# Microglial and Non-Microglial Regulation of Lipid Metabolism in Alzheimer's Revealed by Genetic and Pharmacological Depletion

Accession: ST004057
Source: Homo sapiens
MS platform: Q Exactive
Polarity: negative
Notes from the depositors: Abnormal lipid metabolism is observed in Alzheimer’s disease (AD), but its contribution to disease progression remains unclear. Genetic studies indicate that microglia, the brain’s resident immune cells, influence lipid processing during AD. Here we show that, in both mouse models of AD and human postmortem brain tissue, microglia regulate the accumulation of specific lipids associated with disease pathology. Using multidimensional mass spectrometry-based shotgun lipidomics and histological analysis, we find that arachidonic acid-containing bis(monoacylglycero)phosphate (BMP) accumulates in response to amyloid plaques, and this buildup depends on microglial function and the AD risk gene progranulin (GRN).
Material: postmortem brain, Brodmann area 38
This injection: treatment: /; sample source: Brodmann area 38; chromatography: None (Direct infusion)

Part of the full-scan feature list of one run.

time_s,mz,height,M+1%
165,838.586,8.8e4,-
165,856.563,8.3e4,-
166,850.549,1.8e5,-
166,626.945,8.2e4,-
166,841.570,2.0e5,-
166,844.600,9.5e4,-
166,847.525,8.0e4,-
167,606.875,9.6e4,-
167,855.494,8.3e4,-
169,658.377,9.0e4,-
170,780.523,1.0e5,-
170,788.575,9.7e4,-
170,875.604,8.0e4,-
170,849.505,8.0e4,-
170,960.927,9.1e4,-
170,722.508,8.2e4,-
170,676.942,8.0e4,-
171,792.548,2.4e5,-
171,810.557,1.4e5,-
171,816.526,1.2e5,-
171,565.515,1.2e5,-
171,594.875,9.4e4,-
171,706.387,8.0e4,-
171,930.526,7.9e4,-
171,859.523,2.0e5,-
172,748.494,8.3e4,-
172,680.951,7.9e4,-
172,868.525,1.2e5,-
172,870.505,8.3e4,-
174,701.487,9.2e4,-
174,603.507,8.7e4,-
174,854.547,8.4e4,-
174,647.612,7.9e4,-
175,678.459,9.9e4,-
175,787.561,9.2e4,-
176,769.528,9.0e4,-
177,699.473,1.2e5,-
177,700.478,9.3e4,-
177,826.510,9.2e4,-
177,629.541,9.0e4,-
177,606.875,8.6e4,-
177,915.580,8.4e4,-
177,845.639,8.3e4,-
177,983.838,8.3e4,-
179,786.559,1.7e5,-
179,728.505,1.1e5,-
179,862.604,9.7e4,-
179,894.616,9.1e4,-
179,556.299,8.7e4,-
180,859.518,2.9e5,-
180,868.520,1.2e5,-
180,678.458,9.8e4,-
180,626.945,8.2e4,-
180,912.479,8.1e4,-
180,585.483,8.0e4,-
180,870.614,8.0e4,-
182,834.480,1.5e5,-
182,605.366,1.4e5,-
182,862.646,9.6e4,-
182,821.546,8.8e4,-
183,752.003,1.8e5,-
183,701.525,1.3e5,-
183,869.546,1.1e5,-
183,678.398,1.1e5,-
183,842.926,1.0e5,-
183,688.376,1.0e5,-
183,754.568,9.7e4,-
183,596.466,9.7e4,-
183,876.929,9.1e4,-
183,844.541,8.5e4,-
183,775.929,8.4e4,-
183,842.511,8.0e4,-
183,810.558,1.5e5,75
183,578.269,1.2e5,-
183,750.476,9.9e4,-
183,678.458,9.0e4,-
184,678.398,1.3e5,-
184,855.494,8.9e4,-
184,935.660,8.8e4,-
184,788.499,8.8e4,-
184,872.528,8.7e4,-
184,885.495,8.6e4,-
184,751.521,8.2e4,-
184,857.460,8.2e4,-
184,831.531,8.1e4,-
184,826.550,1.1e5,-
184,776.936,1.0e5,-
184,942.919,9.3e4,-
184,560.330,8.1e4,-
185,678.458,7.9e4,-
187,605.868,1.1e5,-
187,698.463,7.9e4,-
188,792.547,1.9e5,-
188,734.465,1.2e5,-
188,684.581,9.6e4,-
188,678.459,8.6e4,-
188,625.939,8.0e4,-
188,810.559,1.4e5,-
188,700.478,1.1e5,-
188,948.833,9.3e4,-
